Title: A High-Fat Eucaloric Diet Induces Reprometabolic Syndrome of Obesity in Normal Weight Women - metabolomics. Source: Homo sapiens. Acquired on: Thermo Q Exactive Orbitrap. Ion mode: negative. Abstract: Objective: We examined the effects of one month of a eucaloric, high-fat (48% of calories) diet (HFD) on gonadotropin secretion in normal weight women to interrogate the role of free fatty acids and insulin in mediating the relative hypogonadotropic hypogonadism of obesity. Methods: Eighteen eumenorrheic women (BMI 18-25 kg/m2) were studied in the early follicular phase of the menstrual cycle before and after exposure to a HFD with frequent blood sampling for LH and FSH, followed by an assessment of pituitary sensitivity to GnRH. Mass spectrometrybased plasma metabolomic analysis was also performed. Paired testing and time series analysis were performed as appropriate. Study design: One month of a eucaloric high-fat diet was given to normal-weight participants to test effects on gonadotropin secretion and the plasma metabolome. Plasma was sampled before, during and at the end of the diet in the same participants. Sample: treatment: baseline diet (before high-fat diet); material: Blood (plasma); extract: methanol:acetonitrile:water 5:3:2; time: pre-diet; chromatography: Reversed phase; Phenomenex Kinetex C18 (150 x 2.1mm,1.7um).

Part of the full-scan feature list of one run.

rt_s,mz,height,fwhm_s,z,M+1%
115,208.119,3.8e4,3,-,-
115,353.201,3.5e5,2,1,22
115,664.383,5.7e4,7,-,-
115,108.005,4.9e4,8,-,-
115,221.131,4.8e4,4,-,-
115,155.107,4.8e4,4,-,-
115,243.160,2.8e5,4,1,16
115,397.227,1.6e5,2,-,-
115,253.093,1.1e5,5,-,-
115,261.026,1.0e5,5,-,-
115,291.145,8.6e4,6,-,-
115,172.040,7.3e4,2,-,-
115,99.007,4.6e4,8,-,-
115,174.954,4.5e4,6,-,-
115,97.028,4.1e4,3,-,-
116,138.018,3.3e5,4,-,-
116,556.326,3.2e5,4,1,27
116,115.919,2.6e5,12,-,-
116,162.099,1.3e5,5,-,-
116,305.033,1.3e5,6,-,-
116,156.066,1.2e5,3,-,-
116,480.310,1.1e5,4,-,-
116,323.190,1.1e5,2,-,-
116,105.018,9.7e4,26,-,-
116,441.253,8.0e4,1,-,-
116,251.113,7.6e4,6,-,-
116,313.114,7.5e4,3,-,-
116,299.260,7.2e4,10,-,-
116,101.932,7.0e4,14,-,-
116,99.006,6.5e4,16,-,-
116,650.368,6.5e4,12,-,-
116,530.302,5.6e4,3,-,-
116,240.945,5.6e4,7,-,-
116,591.351,4.6e4,5,-,-
116,329.234,4.3e4,3,-,-
116,222.121,3.3e5,7,-,-
116,305.216,1.4e5,2,-,-
116,802.524,8.6e4,10,-,-
116,127.039,8.5e4,22,-,-
116,636.352,6.1e4,6,-,-
116,673.482,4.7e4,3,-,-
116,145.922,4.5e4,11,-,-
116,111.055,4.4e4,4,-,-
116,277.148,4.0e4,4,-,-
116,156.000,3.9e4,2,-,-
117,524.279,2.4e5,12,-,-
117,880.512,1.6e5,9,1,61
117,612.261,1.4e5,6,1,39
117,622.335,1.2e5,8,-,-
117,748.570,1.1e5,11,-,-
117,878.499,1.1e5,9,1,60
117,85.028,8.8e4,30,-,-
117,761.582,8.6e4,17,1,55
117,125.023,8.3e4,16,-,-
117,745.551,7.3e4,13,-,-
117,856.510,6.5e4,9,-,-
117,279.124,6.0e4,7,-,-
117,449.130,5.7e4,3,-,-
117,804.570,5.4e4,6,-,-
117,111.044,5.2e4,7,-,-
117,597.305,5.2e4,1,-,-
117,782.499,3.9e4,6,-,-
117,297.120,2.3e5,6,-,-
117,151.039,2.3e5,2,-,-
117,201.149,2.0e5,4,-,-
117,590.347,1.5e5,6,-,-
117,854.498,1.4e5,7,1,50
117,255.160,1.0e5,7,-,-
117,183.102,9.7e4,5,-,-
117,303.200,7.7e4,2,-,-
117,284.104,7.5e4,5,-,-
117,604.363,7.1e4,7,-,-
117,329.197,7.0e4,4,-,-
117,205.107,6.7e4,4,-,-
117,305.180,6.2e4,9,-,-
117,588.331,6.0e4,5,-,-
117,131.070,5.9e4,5,-,-
117,826.525,5.6e4,7,-,-
117,529.314,5.6e4,6,-,-
117,349.205,5.6e4,3,-,-
117,524.336,5.2e4,4,-,-
117,161.913,5.1e4,4,-,-
117,273.135,4.7e4,2,-,-
117,181.086,4.5e4,2,-,-
117,407.208,2.6e5,2,-,-
117,208.105,2.5e5,7,1,19
117,165.091,1.5e5,6,-,-
117,405.192,8.1e4,1,-,-
118,337.206,1.8e5,2,-,-
118,307.195,1.2e5,3,-,-
118,150.001,2.1e5,3,-,-
118,353.217,5.6e4,3,-,-
119,199.133,1.9e5,5,-,-
119,223.125,1.1e5,7,-,-
119,576.295,8.8e4,4,-,-
119,381.232,7.5e4,2,-,-
119,652.384,7.1e4,13,-,-
119,295.086,5.4e4,5,-,-
119,355.249,4.9e4,5,-,-
119,906.531,4.8e4,6,-,-
